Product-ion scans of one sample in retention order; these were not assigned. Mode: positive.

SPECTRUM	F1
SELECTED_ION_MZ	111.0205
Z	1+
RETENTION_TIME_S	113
           peak_mz Relative intensity
=====================================
            88.005                100
            79.000                 17
            97.010                 17
            83.061                  5
            79.018                  5
            56.965                  4
            55.055                  3
            83.050                  2
            69.070                  2
            70.013                  2

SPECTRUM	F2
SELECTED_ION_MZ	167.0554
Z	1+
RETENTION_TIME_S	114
           peak_mz Relative intensity
=====================================
            84.960                100
           167.055                 11
           102.971                 10
           149.045                  6
           125.986                  5
           143.997                  4

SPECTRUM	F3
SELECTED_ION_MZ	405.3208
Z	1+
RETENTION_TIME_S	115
           peak_mz Relative intensity
=====================================
           169.035                100
           151.024                 44
           405.322                 41
           171.014                  4
           135.029                  3
           153.004                  3
           223.079                  2
           141.976                  2
           132.948                  2

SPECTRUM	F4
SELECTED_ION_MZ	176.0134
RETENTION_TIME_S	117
           peak_mz Relative intensity
=====================================
           125.003                100
           106.992                 95
           158.003                 55
           176.014                 20
            97.008                 13
            78.998                 10
           130.017                  5
           116.977                  4
           148.018                  3
           122.019                  3
           118.087                  3
           166.029                  2
           130.008                  2
           112.007                  2

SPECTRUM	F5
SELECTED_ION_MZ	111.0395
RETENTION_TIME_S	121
           peak_mz Relative intensity
=====================================
            88.005                100
            97.010                 14
            79.000                 11
            79.018                  9
            55.055                  5
            93.070                  3
            56.965                  2
            91.094                  2
            83.061                  2

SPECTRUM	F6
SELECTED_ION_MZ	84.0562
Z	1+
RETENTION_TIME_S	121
           peak_mz Relative intensity
=====================================
            84.056                100
            56.050                  9
            72.029                  5
            79.916                  2

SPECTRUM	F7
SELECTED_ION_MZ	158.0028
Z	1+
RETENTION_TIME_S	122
           peak_mz Relative intensity
=====================================
           125.003                100
           106.992                 68
           111.969                 42
            97.008                 16
           129.979                 11
            78.998                 10
            70.942                  6
            95.974                  5
           139.963                  4
           158.003                  3
            88.953                  3

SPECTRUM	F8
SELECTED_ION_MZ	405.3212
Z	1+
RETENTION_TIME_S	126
           peak_mz Relative intensity
=====================================
           169.035                100
           151.024                 49
           405.322                 39
           135.029                  5
           171.013                  3
           387.308                  3
           153.004                  3
           115.090                  2
           154.935                  2
           392.050                  2

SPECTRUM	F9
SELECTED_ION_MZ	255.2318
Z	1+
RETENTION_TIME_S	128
           peak_mz Relative intensity
=====================================
           213.923                100
           231.933                 21
           183.912                 19
           236.938                  9
           169.933                  7
           255.232                  7
           195.912                  6
           201.923                  5
            55.935                  5
           185.928                  3
           203.938                  3
           121.102                  3
            95.086                  2
           135.117                  2
            81.071                  2
            83.086                  2

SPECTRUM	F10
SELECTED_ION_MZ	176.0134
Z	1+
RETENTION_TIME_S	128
           peak_mz Relative intensity
=====================================
           125.003                100
           106.992                 93
           158.003                 64
           176.013                 24
            97.008                 14
            78.998                  7
           118.087                  4
           130.017                  4
           116.977                  4
           130.008                  3
           122.020                  3
            70.981                  2
           111.968                  2

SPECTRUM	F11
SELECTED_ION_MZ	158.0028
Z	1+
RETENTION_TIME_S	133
           peak_mz Relative intensity
=====================================
           125.003                100
           106.992                 71
           111.969                 43
            97.008                 18
            78.998                 12
           129.979                 12
            95.974                  6
           139.963                  6
            70.942                  5
            63.003                  3
            88.953                  3
           158.003                  3

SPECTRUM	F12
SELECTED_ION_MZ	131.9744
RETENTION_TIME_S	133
           peak_mz Relative intensity
=====================================
           122.020                100
            99.004                 46
            80.993                 11
           104.009                 10
            90.904                  7
            97.008                  6
            72.938                  3
            88.014                  3
            89.962                  2
            99.985                  2
            62.023                  2
            58.014                  2

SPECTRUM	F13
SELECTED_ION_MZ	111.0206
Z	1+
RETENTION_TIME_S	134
           peak_mz Relative intensity
=====================================
            88.005                100
            79.000                 21
            97.010                 16
            56.966                  7
            79.018                  6
            83.061                  4
            83.050                  3
           101.025                  3
            60.045                  3
            69.046                  3
            87.005                  2
            55.019                  2
            77.986                  2

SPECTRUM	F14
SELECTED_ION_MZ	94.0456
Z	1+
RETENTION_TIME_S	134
           peak_mz Relative intensity
=====================================
            71.030                100
            62.025                 38
            80.035                  4
            82.014                  3

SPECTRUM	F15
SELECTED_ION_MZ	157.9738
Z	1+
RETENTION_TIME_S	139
           peak_mz Relative intensity
=====================================
           125.003                100
           106.992                 69
           111.969                 45
            97.008                 18
            78.998                 11
           129.979                  9
            70.942                  7
            95.974                  7
           139.963                  5
           157.974                  3
            54.948                  3
            84.960                  3
            88.953                  2

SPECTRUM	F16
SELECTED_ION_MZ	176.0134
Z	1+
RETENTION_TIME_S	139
           peak_mz Relative intensity
=====================================
           125.003                100
           106.992                 88
           158.003                 66
           176.013                 22
            97.008                 13
            78.998                 11
           148.018                  4
           111.969                  4
           130.017                  4
           118.086                  4
           122.019                  3
           130.008                  3
           147.969                  3
           116.976                  3

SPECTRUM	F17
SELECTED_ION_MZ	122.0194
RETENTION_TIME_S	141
           peak_mz Relative intensity
=====================================
           122.020                100
           104.009                  8
            97.008                  7
            78.998                  5
            99.004                  4
            79.019                  4
            80.994                  3
            72.895                  3

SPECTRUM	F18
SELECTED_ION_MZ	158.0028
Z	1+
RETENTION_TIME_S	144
           peak_mz Relative intensity
=====================================
           125.003                100
           106.992                 76
           111.969                 41
            97.008                 19
            78.998                 12
           129.979                 10
            95.974                  7
           139.963                  6
            70.942                  4
           158.003                  4
            88.953                  3
            54.948                  3

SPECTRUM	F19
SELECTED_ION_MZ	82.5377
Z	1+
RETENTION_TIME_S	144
           peak_mz Relative intensity
=====================================
            71.030                100
            62.024                 48
            55.055                  7
            80.035                  3

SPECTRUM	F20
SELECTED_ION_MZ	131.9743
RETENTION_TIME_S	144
           peak_mz Relative intensity
=====================================
           122.019                100
            99.004                 38
            90.904                 10
            80.993                  7
           104.009                  6
            97.008                  5
           131.974                  4
            78.997                  3

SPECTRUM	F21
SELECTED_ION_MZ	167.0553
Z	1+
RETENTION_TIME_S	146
           peak_mz Relative intensity
=====================================
            84.960                100
           167.056                 12
           102.971                 11
           149.045                  5
           125.986                  4
           143.997                  4

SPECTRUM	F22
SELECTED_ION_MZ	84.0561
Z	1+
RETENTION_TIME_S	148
           peak_mz Relative intensity
=====================================
            84.056                100
            56.050                 10
            72.028                  6
            54.909                  3
            54.011                  3

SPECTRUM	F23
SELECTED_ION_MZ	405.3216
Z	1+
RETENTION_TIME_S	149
           peak_mz Relative intensity
=====================================
           169.035                100
           151.024                 49
           405.321                 34
           216.835                  4
           171.014                  3
           314.034                  2
           257.904                  2
           229.087                  2
           163.895                  2
           396.127                  2
           367.342                  2
           180.903                  2
           103.120                  2
           315.241                  2
           283.188                  2
            64.954                  2

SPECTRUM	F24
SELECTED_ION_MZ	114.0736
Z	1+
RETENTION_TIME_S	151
           peak_mz Relative intensity
=====================================
            72.938                100
            91.058                 46
            73.047                 33
            90.948                 30
            96.081                  4
            69.070                  4
           108.959                  3
            79.055                  3

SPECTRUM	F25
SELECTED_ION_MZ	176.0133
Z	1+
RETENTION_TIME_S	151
           peak_mz Relative intensity
=====================================
           125.003                100
           106.992                 95
           158.003                 56
           176.013                 22
            97.008                 14
            78.998                  8
           130.017                  7
           116.977                  3
           122.020                  3
           118.087                  3
           130.008                  3
            84.960                  3
           111.969                  2
           148.019                  2
           147.969                  2
           139.964                  2

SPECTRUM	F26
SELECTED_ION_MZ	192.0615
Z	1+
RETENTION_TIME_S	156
           peak_mz Relative intensity
=====================================
           128.020                100
           110.009                 26
           146.030                 17
           132.903                 14
            84.960                  8
            82.014                  6
           169.035                  6
           100.025                  5
            86.993                  5
           105.004                  4
           151.035                  3
           102.022                  3
            68.983                  3
           118.035                  3
            56.966                  2
           172.129                  2

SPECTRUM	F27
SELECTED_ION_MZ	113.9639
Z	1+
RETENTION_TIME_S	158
           peak_mz Relative intensity
=====================================
            72.938                100
            91.058                 88
            73.047                 67
            90.948                 36
           113.964                 12
            91.023                 10
            96.081                  8
           104.908                  6
            79.055                  4
            56.966                  4
            82.018                  4
            69.070                  4
            98.882                  3
           108.959                  3
            80.101                  3
            58.898                  3

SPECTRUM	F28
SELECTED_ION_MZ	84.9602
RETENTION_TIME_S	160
           peak_mz Relative intensity
=====================================
            84.960                100
            56.965                 55
            71.953                 12
            54.955                  1

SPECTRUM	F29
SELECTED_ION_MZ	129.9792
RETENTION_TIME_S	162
           peak_mz Relative intensity
=====================================
            88.953                100
            84.012                 48
           102.022                 40
            88.991                 32
           112.007                 31
            70.980                 29
           107.001                 15
            72.081                 14
            97.008                 10
            78.998                  8
           106.964                  7
            84.960                  6
            60.958                  6
            68.953                  4

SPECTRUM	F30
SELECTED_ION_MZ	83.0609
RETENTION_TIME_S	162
           peak_mz Relative intensity
=====================================
            71.030                100
            72.029                 39
            62.025                 39
            63.023                 14
            83.061                  8
            80.035                  3

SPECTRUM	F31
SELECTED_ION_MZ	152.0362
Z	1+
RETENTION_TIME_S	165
           peak_mz Relative intensity
=====================================
           130.017                100
           102.022                 30
           112.007                 28
            84.012                 18
            88.991                 13
           107.001                 12
           148.027                 12
            70.980                 10
           120.033                  7
           134.996                  5
            97.008                  4
           125.003                  4
            88.953                  3
            84.960                  3
           129.020                  2
           106.992                  2

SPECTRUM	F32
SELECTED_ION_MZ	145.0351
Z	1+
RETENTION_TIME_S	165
           peak_mz Relative intensity
=====================================
            84.960                100
           122.020                 78
            85.964                 45
           121.966                 18
           104.009                 11
           102.971                  9
            93.037                  6
           114.129                  6
            89.975                  6
           114.997                  6
            65.009                  5

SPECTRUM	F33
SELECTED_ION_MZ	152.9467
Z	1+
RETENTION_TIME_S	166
           peak_mz Relative intensity
=====================================
           130.017                100
           102.022                 32
           112.007                 26
            84.012                 18
            88.991                 15
           148.027                 12
           107.001                 11
            70.980                  9
           120.033                  7
            97.008                  6
           125.003                  5
           134.996                  5
           106.993                  4
            88.953                  4
            83.050                  3
            78.998                  3
            84.960                  2

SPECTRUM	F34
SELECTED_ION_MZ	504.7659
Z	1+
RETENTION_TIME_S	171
           peak_mz Relative intensity
=====================================
           122.925                100
           336.843                 42
           252.883                 18
           206.886                  3
            99.970                  3
           328.960                  3
           210.170                  2
            87.917                  2
            80.054                  2
            94.860                  2
           185.132                  2
           130.075                  2

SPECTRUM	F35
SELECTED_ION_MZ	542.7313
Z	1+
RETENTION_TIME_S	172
           peak_mz Relative intensity
=====================================
           122.925                100
           206.886                 90
           290.847                 29

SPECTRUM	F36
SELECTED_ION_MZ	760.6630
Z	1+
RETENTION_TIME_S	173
           peak_mz Relative intensity
=====================================
           122.925                100
           206.886                 60
           274.873                 44
           290.847                 39
           190.912                 13
           358.835                  5
           426.823                  5
           498.586                  5
           407.026                  4
           455.210                  4
           387.887                  4
           110.143                  4
            87.971                  4
            87.968                  4
           171.976                  4

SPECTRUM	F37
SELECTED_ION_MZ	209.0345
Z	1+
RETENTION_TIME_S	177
           peak_mz Relative intensity
=====================================
           153.993                100
           124.923                 54
           209.034                 42
           122.925                 31
           135.982                  9
            72.045                  7
           192.069                  5
            59.061                  4
           121.966                  3
           113.108                  3
            97.046                  3
           103.956                  3
            58.936                  2

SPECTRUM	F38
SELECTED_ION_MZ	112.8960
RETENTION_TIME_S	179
           peak_mz Relative intensity
=====================================
           112.896                100
            72.081                 90
            95.061                 84
            66.923                 51

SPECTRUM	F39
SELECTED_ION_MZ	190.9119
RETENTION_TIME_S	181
           peak_mz Relative intensity
=====================================
           122.925                100
           132.007                 12
           128.951                 10
           132.990                  9
           173.033                  5
           156.006                  4
           123.092                  4
            59.061                  4
           106.951                  4
           146.961                  4
           166.096                  3

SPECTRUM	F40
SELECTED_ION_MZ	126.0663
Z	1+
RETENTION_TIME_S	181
           peak_mz Relative intensity
=====================================
            84.960                100
           126.066                 98
           102.971                 12
           109.040                  9
           120.981                  4
           114.884                  2
            56.965                  2
           114.935                  2
           108.901                  2

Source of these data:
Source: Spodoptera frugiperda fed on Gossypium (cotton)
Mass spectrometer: Q Exactive
Preparation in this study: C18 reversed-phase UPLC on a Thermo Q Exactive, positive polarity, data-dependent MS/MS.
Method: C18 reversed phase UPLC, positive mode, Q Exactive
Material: larval faeces
Study: Massive Cotton pos gutcontent faeces
Repository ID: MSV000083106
